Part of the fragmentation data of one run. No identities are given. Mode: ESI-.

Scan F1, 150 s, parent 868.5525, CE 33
ions = [
    (59.0139,55.2),
    (61.9884,95.8),
    (78.9591,27.4),
    (159.8016,3.5),
    (168.0436,12.0),
    (202.0788,100.0),
    (203.0865,45.3),
    (224.0694,5.3),
    (255.2329,14.1),
    (259.2418,5.7),
    (279.2330,11.5),
    (281.2473,35.4),
    (282.2516,7.4),
    (283.2642,30.8),
    (303.2330,72.7),
    (304.2378,12.4),
    (305.2480,76.2),
    (307.2616,5.2),
    (331.2659,13.8),
    (445.0323,3.3),
    (508.3403,5.8),
    (794.5676,96.6),
    (794.7454,6.6)
]

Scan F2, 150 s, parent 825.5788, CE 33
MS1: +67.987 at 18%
ions = [
    (59.0139,18.7),
    (61.9884,5.2),
    (78.9592,12.3),
    (80.9675,3.1),
    (168.0433,5.3),
    (201.0723,4.2),
    (202.0788,100.0),
    (203.0865,53.6),
    (241.2167,12.7),
    (255.2334,5.8),
    (258.1739,3.6),
    (259.2430,5.7),
    (277.2221,2.7),
    (279.2326,7.5),
    (303.2331,56.9),
    (304.2395,7.4),
    (305.2467,10.2),
    (464.3201,3.4),
    (607.5613,3.3),
    (752.5438,42.1),
    (766.5377,8.2)
]

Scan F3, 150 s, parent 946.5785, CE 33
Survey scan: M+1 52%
ions = [
    (59.0138,77.7),
    (61.9885,3.0),
    (141.0170,100.0),
    (201.0705,1.9),
    (202.0788,44.7),
    (203.0863,24.0),
    (277.2618,1.6),
    (359.7651,1.5),
    (439.3140,1.5),
    (460.4894,1.5),
    (571.4325,1.6),
    (850.7239,1.4)
]

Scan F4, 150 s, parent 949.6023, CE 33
ions = [
    (59.0138,79.7),
    (61.9883,22.9),
    (116.9720,3.5),
    (141.0170,78.3),
    (142.0190,2.8),
    (143.9915,12.5),
    (162.0663,2.9),
    (168.0778,2.9),
    (183.0663,7.3),
    (201.0707,3.4),
    (202.0788,100.0),
    (203.0863,49.5),
    (331.2636,3.4)
]

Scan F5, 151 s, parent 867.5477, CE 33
ions = [
    (59.0138,35.7),
    (61.9883,100.0),
    (78.9544,2.7),
    (78.9590,14.9),
    (98.0940,2.6),
    (102.0968,2.9),
    (168.0435,7.3),
    (201.0696,3.3),
    (202.0788,74.6),
    (203.0863,43.2),
    (224.0691,3.9),
    (255.2338,5.0),
    (256.2357,3.9),
    (259.2422,3.7),
    (279.2325,13.1),
    (280.2367,8.6),
    (281.2486,30.3),
    (282.2523,18.2),
    (303.2328,46.8),
    (304.2361,33.7),
    (305.2484,20.6),
    (306.2517,11.7),
    (329.2463,5.2),
    (330.2508,4.4),
    (483.9056,3.3),
    (792.5567,3.5),
    (793.3870,2.5),
    (793.5559,65.1)
]

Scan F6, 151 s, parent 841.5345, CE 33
ions = [
    (59.0139,44.7),
    (60.0172,2.5),
    (61.9883,18.6),
    (78.9591,16.9),
    (152.9951,2.2),
    (168.0275,1.4),
    (168.0428,7.9),
    (169.0468,2.0),
    (202.0788,32.2),
    (203.0869,16.5),
    (205.1973,1.6),
    (224.0703,4.7),
    (253.2182,3.8),
    (254.2175,1.6),
    (255.2329,44.1),
    (256.2360,22.7),
    (256.2672,1.5),
    (259.2430,5.7),
    (260.2477,3.9),
    (277.2180,3.2),
    (279.2345,10.2),
    (280.2382,5.4),
    (281.2471,2.1),
    (303.2330,67.0),
    (303.2775,1.6),
    (304.1907,1.7),
    (304.2364,57.4),
    (304.2816,1.6),
    (305.2474,9.8),
    (306.2538,5.3),
    (463.3022,1.4),
    (480.3119,4.3),
    (481.3156,5.5),
    (766.5389,7.6),
    (767.5417,100.0),
    (768.5566,2.2)
]

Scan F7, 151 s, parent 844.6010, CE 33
ions = [
    (59.0138,12.8),
    (61.9884,100.0),
    (78.9593,6.9),
    (168.0437,3.0),
    (202.0788,72.4),
    (203.0864,38.9),
    (255.2323,5.1),
    (256.2382,4.5),
    (279.2325,15.5),
    (280.2378,7.8),
    (281.2493,37.7),
    (282.2524,4.7),
    (283.2659,4.1),
    (303.2332,7.3),
    (305.2477,8.2),
    (306.2500,6.3),
    (318.9889,2.5),
    (655.7918,3.4),
    (770.5605,27.4),
    (794.5645,3.4)
]

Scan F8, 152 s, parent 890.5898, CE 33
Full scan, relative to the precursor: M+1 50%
ions = [
    (59.0139,12.2),
    (78.9592,8.4),
    (185.9714,3.4),
    (201.0688,6.0),
    (202.0788,100.0),
    (203.0868,52.8),
    (221.0780,3.4),
    (279.2337,5.1),
    (281.2495,12.9),
    (283.2420,5.2),
    (303.2337,7.2),
    (305.2480,7.6),
    (327.2343,10.8),
    (485.1289,4.3),
    (816.5507,27.5),
    (890.5815,12.0)
]

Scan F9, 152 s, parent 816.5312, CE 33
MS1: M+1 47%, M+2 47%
ions = [
    (59.0140,6.1),
    (61.9884,10.4),
    (78.9590,11.4),
    (202.0587,2.5),
    (202.0788,100.0),
    (203.0865,56.2),
    (253.2178,11.8),
    (255.2334,27.2),
    (278.8787,3.9),
    (279.2322,9.7),
    (281.2484,11.1),
    (303.2328,46.3),
    (305.2482,6.9),
    (365.0043,3.7),
    (551.2086,4.9),
    (742.5396,15.6),
    (766.5385,43.8),
    (816.5370,43.6)
]

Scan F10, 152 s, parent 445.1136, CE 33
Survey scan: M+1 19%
ions = [
    (59.0139,6.7),
    (72.9405,3.0),
    (121.0294,41.3),
    (178.9007,3.9),
    (181.0660,14.4),
    (202.0788,100.0),
    (203.0866,53.7),
    (225.0560,15.2),
    (238.9225,6.1),
    (239.0240,6.8),
    (281.0341,34.1),
    (357.0953,28.5),
    (363.0362,16.9),
    (401.0870,8.3),
    (445.1129,74.4)
]

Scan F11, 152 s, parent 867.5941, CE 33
ions = [
    (59.0138,61.0),
    (61.9884,56.7),
    (78.0725,3.4),
    (78.9592,29.2),
    (152.9958,4.1),
    (168.0439,10.5),
    (201.0708,4.7),
    (202.0788,100.0),
    (203.0867,52.8),
    (224.0696,7.8),
    (255.2319,15.8),
    (259.2425,8.6),
    (279.2304,19.2),
    (281.2492,47.5),
    (282.2517,5.2),
    (283.2642,36.0),
    (303.2328,81.0),
    (304.2371,10.5),
    (305.2483,88.8),
    (306.2524,8.0),
    (307.2620,4.5),
    (331.2645,25.3),
    (485.2209,3.6),
    (794.5673,91.7)
]

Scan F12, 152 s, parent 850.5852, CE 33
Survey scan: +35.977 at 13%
ions = [
    (61.9883,6.0),
    (78.0132,3.8),
    (78.9593,4.5),
    (97.9142,4.4),
    (202.0788,100.0),
    (203.0866,50.2),
    (303.2319,9.9),
    (305.2496,4.1),
    (362.3571,3.9),
    (364.7069,3.7),
    (607.5817,4.3),
    (749.8098,4.8),
    (777.5538,7.7),
    (794.5794,7.3)
]

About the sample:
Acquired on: Thermo Orbitrap Exploris 120
Study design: Tests whether loss of TIGAR in intestinal epithelium changes glycolysis and pentose phosphate pathway metabolites in mouse colon. Colon tissue from floxed control and epithelium-specific TIGAR knockout mice was compared with and without DSS-induced colitis, 3 mice per group.
Preparation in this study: 25 mg colon homogenized in cold 80% methanol, dried, reconstituted; HILIC (BEH Amide) LC on Orbitrap Exploris 120, negative ESI, m/z 70-1050; pooled QC injected every 10 runs.
This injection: run type: pooled QC; chromatography: HILIC; ACQUITY UPLC BEH Amide (150 x 2.1 mm, 1.7 μm); material: Colon
Study: The colon tissues from TIGARf/f mice,DSS-induced TIGARf/f mice,TIGARf/fVil1-Cre mice and DSS-induced TIGARf/fVil1-Cre mice
